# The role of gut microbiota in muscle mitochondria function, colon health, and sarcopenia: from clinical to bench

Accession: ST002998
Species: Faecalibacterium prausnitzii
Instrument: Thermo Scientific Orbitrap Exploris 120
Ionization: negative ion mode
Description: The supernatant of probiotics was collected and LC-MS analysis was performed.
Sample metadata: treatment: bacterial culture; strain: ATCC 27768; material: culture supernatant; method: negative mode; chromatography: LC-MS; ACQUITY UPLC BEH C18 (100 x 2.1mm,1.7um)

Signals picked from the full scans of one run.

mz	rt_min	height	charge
85.0	4.20	9.1e6	1
111.0	4.20	6.5e6	1
216.1	4.20	4.9e6	1
174.0	4.20	3.3e6	-
655.3	4.21	8.8e6	1
327.1	4.21	8.3e6	1
362.1	4.22	2.9e6	1
549.2	4.24	3.3e6	1
516.2	4.26	4.6e6	-
476.2	4.26	3.3e6	1
618.3	4.28	3.5e6	1
175.0	4.29	3.8e7	1
157.0	4.29	1.2e7	1
575.2	4.29	8.1e6	1
275.1	4.29	6.9e6	1
441.7	4.29	4.1e6	1
504.1	4.31	1.1e7	1
566.8	4.31	5.4e6	1
531.2	4.31	2.9e6	1
546.7	4.32	1.2e7	1
547.2	4.32	7.0e6	1
205.0	4.34	1.1e7	1
346.1	4.34	3.1e6	-
279.0	4.34	2.9e6	-
259.0	4.35	7.4e6	-
191.0	4.37	1.1e8	1
173.0	4.37	8.7e6	1
111.0	4.39	1.6e7	1
97.0	4.41	2.9e7	-
79.0	4.41	6.1e6	-
297.0	4.41	3.1e6	1
176.9	4.42	7.1e6	-
194.9	4.42	5.8e6	-
547.2	4.45	6.6e6	1
547.7	4.45	3.5e6	-
375.1	4.47	5.6e6	1
506.2	4.48	1.1e7	1
504.1	4.49	1.9e7	1
259.0	4.49	9.7e6	1
336.1	4.51	8.2e6	1
673.3	4.51	7.6e6	1
191.0	4.56	7.0e7	-
423.2	4.59	4.9e6	1
443.6	4.60	3.4e6	1
503.2	4.61	3.4e6	-
191.0	4.65	7.4e7	-
578.7	4.69	3.3e6	1
173.1	4.81	5.6e7	1
131.1	4.81	9.8e6	-
307.2	4.81	6.4e6	1
521.3	4.82	3.6e6	1
173.1	4.86	3.2e7	-
619.3	4.86	2.9e6	1
145.1	4.87	1.4e8	1
89.0	4.87	5.9e6	-
191.0	5.05	3.6e7	-
111.0	5.11	3.7e6	-
191.0	5.14	3.2e7	-
191.0	5.18	2.7e7	-
190.0	5.20	3.7e6	-
